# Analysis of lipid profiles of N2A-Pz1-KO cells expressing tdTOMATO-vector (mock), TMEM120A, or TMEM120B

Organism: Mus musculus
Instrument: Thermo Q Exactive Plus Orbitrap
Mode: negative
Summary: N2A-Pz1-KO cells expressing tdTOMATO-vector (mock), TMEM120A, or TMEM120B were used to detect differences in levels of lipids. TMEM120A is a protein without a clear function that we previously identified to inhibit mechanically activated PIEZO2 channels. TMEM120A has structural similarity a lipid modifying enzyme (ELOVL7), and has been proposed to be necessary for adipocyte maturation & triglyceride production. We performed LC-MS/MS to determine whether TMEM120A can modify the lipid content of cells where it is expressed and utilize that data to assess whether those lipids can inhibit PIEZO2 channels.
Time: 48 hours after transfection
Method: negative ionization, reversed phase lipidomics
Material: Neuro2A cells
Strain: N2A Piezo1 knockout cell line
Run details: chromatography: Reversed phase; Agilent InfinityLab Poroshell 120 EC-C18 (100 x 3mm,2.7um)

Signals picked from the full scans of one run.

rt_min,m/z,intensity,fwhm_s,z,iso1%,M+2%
17.46,918.8998,4.4e5,12,1,66,24
17.46,340.2104,1.4e5,13,-,-,-
17.46,286.0388,8.3e4,4,-,-,-
17.46,313.1916,6.4e4,16,-,-,-
17.46,233.1031,6.4e4,59,-,-,-
17.47,242.1763,5.8e5,250,-,-,-
17.47,894.8556,1.1e5,11,1,65,37
17.47,239.1289,8.9e4,5,-,-,-
17.47,283.2561,7.8e4,7,-,-,-
17.49,399.2516,1.6e5,23,1,32,-
17.49,921.8742,1.0e5,16,1,62,-
17.49,200.9974,6.6e4,196,-,-,-
17.50,266.0516,2.6e5,318,-,-,-
17.53,368.2418,1.4e5,15,-,-,-
17.53,283.2561,7.3e4,10,-,-,-
17.53,429.0539,7.1e4,6,-,-,-
17.55,286.0390,8.6e4,5,-,-,-
17.62,342.0914,8.7e4,401,-,-,-
17.63,286.0391,8.6e4,16,-,-,-
17.65,239.1290,1.1e5,10,-,-,-
17.66,389.2908,7.3e4,263,-,-,-
17.70,429.0542,1.2e5,11,-,-,-
17.78,239.1290,1.1e5,6,-,-,-
17.82,283.2561,8.1e4,16,-,-,-
17.88,255.2262,8.4e4,47,-,-,-
17.90,239.1290,1.1e5,8,-,-,-
17.90,283.2566,6.5e4,18,-,-,-
17.93,286.0391,9.2e4,8,-,-,-
17.96,1250.0770,7.3e4,7,-,-,-
17.98,239.1289,9.4e4,4,-,-,-
18.03,204.0359,4.3e5,33,-,-,-
18.03,286.0391,1.2e5,10,-,-,-
18.08,283.2563,6.7e4,7,-,-,-
18.12,239.1289,8.6e4,3,-,-,-
18.13,283.2561,6.4e4,11,-,-,-
18.16,417.3221,1.2e5,381,-,-,-
18.17,239.1290,9.4e4,4,-,-,-
18.21,201.0256,7.0e5,57,-,-,-
18.30,204.0359,4.5e5,34,-,-,-
18.30,396.1462,7.5e4,273,-,-,-
18.32,239.1290,9.1e4,11,-,-,-
18.32,283.2564,6.9e4,20,-,-,-
18.33,255.2262,7.0e4,90,-,-,-
18.42,286.0391,1.0e5,14,-,-,-
18.42,239.1290,9.6e4,19,-,-,-
18.55,286.0391,1.2e5,11,-,-,-
18.73,366.2706,1.8e5,329,-,-,-
18.74,239.1290,9.8e4,17,-,-,-
18.86,286.0390,1.2e5,19,-,-,-
18.86,341.0923,9.7e4,397,-,-,-
18.86,283.2563,6.7e4,11,-,-,-
18.97,345.9687,9.2e4,247,-,-,-
19.00,257.2399,1.3e5,87,-,-,-
19.05,286.0390,1.3e5,21,1,17,-
19.05,379.1561,7.0e4,98,-,-,-
19.06,344.9912,7.6e4,217,-,-,-
19.10,239.1290,8.2e4,11,-,-,-
19.14,410.1618,7.1e4,265,-,-,-
19.19,405.3010,6.5e4,33,-,-,-
19.25,239.1290,8.6e4,20,-,-,-
19.36,283.2561,6.5e4,16,-,-,-
19.37,286.0390,1.3e5,7,-,-,-
19.39,432.0290,6.4e4,256,-,-,-
19.48,217.0031,2.2e5,301,-,-,-
19.54,239.1289,6.8e4,5,-,-,-
19.64,204.0359,4.7e5,81,-,-,-
19.68,239.1290,8.9e4,7,-,-,-
19.80,405.0100,7.2e4,260,-,-,-
19.82,203.0234,2.0e5,95,-,-,-
19.82,239.1290,7.5e4,8,-,-,-
19.86,286.0390,1.1e5,7,-,-,-
19.88,239.1289,7.1e4,4,-,-,-
19.89,370.0132,1.9e5,257,-,-,-
19.92,529.2732,7.3e4,223,-,-,-
19.93,286.0390,1.3e5,7,-,-,-
19.98,239.1290,8.9e4,5,-,-,-
20.08,239.1290,7.2e4,6,-,-,-
20.09,338.2393,1.8e5,342,-,-,-
20.11,286.0391,1.2e5,9,-,-,-
20.11,338.9371,6.6e4,187,-,-,-
20.18,392.9752,6.5e4,143,-,-,-
20.19,407.1873,1.5e5,276,-,-,-
20.21,286.0390,1.2e5,7,-,-,-
20.28,257.2398,1.3e5,9,-,-,-
20.29,239.1290,7.4e4,15,-,-,-
20.30,448.2737,6.6e4,145,-,-,-
20.32,286.0391,1.1e5,7,-,-,-
20.40,204.0359,4.8e5,125,-,-,-
20.41,347.0512,4.0e5,271,-,-,-
20.42,286.0390,1.4e5,3,-,-,-
20.42,509.2859,9.5e4,204,-,-,-
20.49,288.0101,1.7e5,273,1,12,-
20.53,239.1290,8.2e4,27,-,-,-
20.55,286.0390,1.3e5,8,-,-,-
20.59,427.9719,1.0e5,153,-,-,-
20.60,286.0390,1.3e5,29,-,-,-
20.72,347.1509,1.4e5,335,-,-,-
20.75,257.2399,1.2e5,38,-,-,-
20.80,705.9217,7.1e4,295,-,-,-
20.84,348.0545,8.3e4,254,-,-,-
